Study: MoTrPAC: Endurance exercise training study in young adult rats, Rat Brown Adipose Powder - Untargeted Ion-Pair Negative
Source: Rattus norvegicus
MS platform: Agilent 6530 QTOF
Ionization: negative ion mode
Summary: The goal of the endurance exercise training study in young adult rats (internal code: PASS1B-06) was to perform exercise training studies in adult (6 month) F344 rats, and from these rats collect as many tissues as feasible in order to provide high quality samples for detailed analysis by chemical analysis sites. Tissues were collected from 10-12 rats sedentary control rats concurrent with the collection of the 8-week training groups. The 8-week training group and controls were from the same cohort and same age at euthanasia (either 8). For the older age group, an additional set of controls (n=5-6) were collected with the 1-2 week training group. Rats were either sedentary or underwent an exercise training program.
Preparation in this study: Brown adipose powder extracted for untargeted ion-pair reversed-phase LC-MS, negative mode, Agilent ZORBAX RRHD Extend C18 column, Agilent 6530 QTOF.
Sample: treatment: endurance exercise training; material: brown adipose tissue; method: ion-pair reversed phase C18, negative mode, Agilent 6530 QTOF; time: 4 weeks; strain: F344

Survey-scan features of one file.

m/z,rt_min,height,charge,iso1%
341.085,9.24,8.1e3,-,-
1195.201,9.24,7.6e3,-,-
1124.854,9.24,4.7e3,-,-
1045.174,9.24,4.7e3,2,77
1195.533,9.24,4.6e3,-,-
308.005,9.24,4.4e3,-,-
939.654,9.24,4.3e3,2,57
387.973,9.24,2.9e3,-,-
730.077,9.24,2.9e3,-,-
271.985,9.24,2.6e3,-,-
1171.183,9.26,1.2e4,1,18
1065.666,9.26,1.0e4,1,15
854.128,9.26,9.3e3,1,17
536.069,9.26,5.4e3,-,-
120.981,9.26,5.0e3,-,-
519.042,9.26,5.0e3,-,-
564.064,9.26,4.6e3,-,-
854.630,9.26,3.7e3,-,-
158.925,9.26,2.6e3,-,-
1178.665,9.26,2.5e3,1,43
883.118,9.26,2.4e3,-,-
960.148,9.28,1.0e4,1,15
1092.122,9.28,8.3e3,1,34
311.977,9.28,7.1e3,-,-
1181.672,9.28,6.3e3,1,32
970.637,9.28,5.7e3,-,-
523.013,9.28,4.7e3,-,-
629.135,9.28,4.7e3,1,24
1076.656,9.28,4.5e3,-,-
1182.178,9.28,4.0e3,1,24
309.954,9.28,3.5e3,-,-
198.918,9.28,2.6e3,-,-
1134.139,9.28,2.4e3,-,-
399.046,9.29,1.0e4,1,16
881.085,9.29,7.1e3,1,30
557.092,9.29,7.0e3,-,-
768.127,9.29,4.7e3,1,33
1114.107,9.29,3.9e3,1,42
979.162,9.29,3.3e3,-,-
971.138,9.29,2.7e3,-,-
1192.661,9.29,2.7e3,2,86
459.015,9.29,2.5e3,-,-
1073.154,9.29,2.4e3,1,40
676.064,9.31,9.2e3,1,17
670.049,9.31,6.0e3,1,20
163.937,9.31,5.2e3,-,-
1120.117,9.31,4.4e3,1,39
909.082,9.31,4.0e3,-,-
232.010,9.31,4.0e3,-,-
903.065,9.31,3.3e3,-,-
1150.213,9.31,2.8e3,-,-
1044.692,9.31,2.3e3,-,-
1057.191,9.33,1.2e4,-,-
846.157,9.33,1.1e4,1,36
635.122,9.33,5.6e3,1,20
295.006,9.33,4.5e3,-,-
528.024,9.33,4.0e3,-,-
322.045,9.33,3.8e3,-,-
181.947,9.33,3.2e3,-,-
506.042,9.33,2.9e3,-,-
698.117,9.34,7.8e3,1,30
1048.122,9.34,7.2e3,1,30
1026.140,9.34,6.6e3,1,36
859.068,9.34,2.8e3,-,-
1070.105,9.34,2.5e3,1,38
346.056,9.36,1.1e4,1,22
837.087,9.36,1.1e4,1,27
626.051,9.36,6.0e3,1,27
1009.100,9.36,5.0e3,1,35
689.047,9.36,4.8e3,-,-
987.116,9.36,4.0e3,1,32
1031.080,9.36,2.4e3,1,34
643.116,9.38,9.3e3,1,38
1170.123,9.38,7.5e3,1,31
622.069,9.38,6.1e3,1,18
820.047,9.38,4.4e3,-,-
1192.107,9.38,3.6e3,-,-
1179.194,9.38,3.3e3,1,50
672.008,9.38,2.8e3,-,-
217.992,9.38,2.4e3,-,-
133.014,9.39,1.1e4,-,-
1131.101,9.39,8.3e3,1,42
289.017,9.39,6.9e3,-,-
1153.085,9.39,3.9e3,1,31
1028.144,9.39,3.5e3,1,35
861.074,9.41,6.6e3,1,31
705.999,9.43,4.1e3,-,-
704.041,9.43,4.0e3,1,29
953.135,9.43,3.9e3,1,42
691.051,9.44,1.0e4,1,22
707.016,9.44,6.1e3,1,24
644.028,9.44,3.8e3,1,26
710.059,9.44,3.0e3,1,33
650.032,9.44,2.7e3,-,-
1142.117,9.46,5.7e3,1,48
1164.100,9.46,3.9e3,1,34
993.115,9.46,3.4e3,-,-
224.024,9.46,3.2e3,-,-
853.088,9.46,2.8e3,1,24
726.030,9.46,2.7e3,1,35
798.011,9.48,4.2e3,1,24
614.130,9.48,3.5e3,1,38
524.112,9.48,3.3e3,-,-
803.104,9.48,2.4e3,-,-
620.016,9.48,2.4e3,-,-
259.019,9.49,6.3e3,-,-
633.127,9.49,4.1e3,1,31
363.035,9.49,3.1e3,-,-
174.041,9.51,8.7e3,-,-
663.087,9.51,2.8e3,1,24
698.122,9.53,6.9e3,1,29
354.042,9.53,3.8e3,-,-
676.090,9.53,2.3e3,1,33
686.123,9.54,2.7e3,-,-
141.017,9.54,2.6e3,-,-
673.053,9.56,1.0e4,1,21
695.034,9.56,5.0e3,1,22
610.056,9.56,4.5e3,1,30
821.092,9.56,3.9e3,-,-
799.110,9.56,3.3e3,-,-
161.914,9.56,2.6e3,-,-
128.017,9.56,2.6e3,-,-
225.926,9.56,2.3e3,-,-
467.091,9.58,7.4e3,1,43
217.003,9.58,3.9e3,-,-
124.984,9.59,4.7e3,-,-
725.047,9.59,4.0e3,-,-
851.102,9.59,2.3e3,-,-
640.067,9.61,7.2e3,1,22
703.063,9.61,5.8e3,1,22
749.191,9.63,6.5e3,1,37
404.150,9.63,3.9e3,-,-
326.194,9.63,3.2e3,-,-
392.112,9.63,2.7e3,-,-
219.978,9.63,2.6e3,-,-
1177.154,9.64,5.6e3,1,42
576.075,9.64,3.8e3,-,-
1147.149,9.64,2.6e3,-,-
659.009,9.66,6.7e3,-,-
1183.081,9.66,6.3e3,1,35
750.002,9.66,6.2e3,1,25
1155.085,9.66,5.1e3,1,50
662.051,9.66,4.1e3,1,19
905.129,9.66,3.5e3,1,38
1177.066,9.66,3.3e3,1,41
656.032,9.66,3.3e3,1,28
657.991,9.66,3.1e3,-,-
834.981,9.66,3.0e3,-,-
813.063,9.66,2.5e3,1,29
1170.214,9.66,2.3e3,1,44
682.129,9.68,1.2e4,1,28
687.050,9.68,6.0e3,1,28
382.101,9.68,4.5e3,1,24
834.088,9.68,3.4e3,-,-
810.050,9.69,6.0e3,-,-
832.033,9.69,2.7e3,1,35
1045.052,9.71,6.6e3,1,31
672.020,9.71,3.6e3,-,-
242.047,9.71,2.6e3,-,-
1067.035,9.71,2.4e3,-,-
885.040,9.73,1.1e4,1,27
160.044,9.73,9.7e3,-,-
526.996,9.73,9.5e3,1,23
115.004,9.73,5.3e3,-,-
464.000,9.73,5.0e3,1,19
245.023,9.73,5.0e3,1,24
135.031,9.73,4.9e3,-,-
907.024,9.73,4.5e3,1,30
207.015,9.73,4.5e3,-,-
402.997,9.74,5.2e3,-,-
678.098,9.74,3.8e3,1,34
393.009,9.74,3.6e3,-,-
548.978,9.74,3.1e3,-,-
628.010,9.76,3.3e3,-,-
504.079,9.76,2.9e3,-,-
1185.092,9.78,1.0e4,1,33
184.987,9.78,8.3e3,-,-
543.084,9.78,4.4e3,-,-
950.049,9.78,4.1e3,-,-
849.029,9.78,3.9e3,1,30
137.039,9.78,3.4e3,-,-
370.981,9.78,3.2e3,-,-
928.063,9.79,8.9e3,1,34
59.015,9.79,8.7e3,-,-
953.106,9.79,4.7e3,1,31
1100.167,9.79,4.5e3,1,29
195.993,9.79,4.4e3,-,-
369.277,9.79,4.3e3,1,20
379.074,9.79,4.2e3,-,-
457.017,9.79,4.0e3,-,-
697.148,9.79,3.3e3,1,34
381.987,9.79,3.0e3,-,-
554.090,9.79,2.6e3,-,-
1057.953,9.83,7.0e3,1,35
1079.935,9.83,3.9e3,-,-
216.911,9.83,3.7e3,-,-
709.114,9.83,2.9e3,1,40
539.987,9.83,2.4e3,-,-
670.049,9.84,3.2e3,1,34
194.928,9.86,1.1e4,-,-
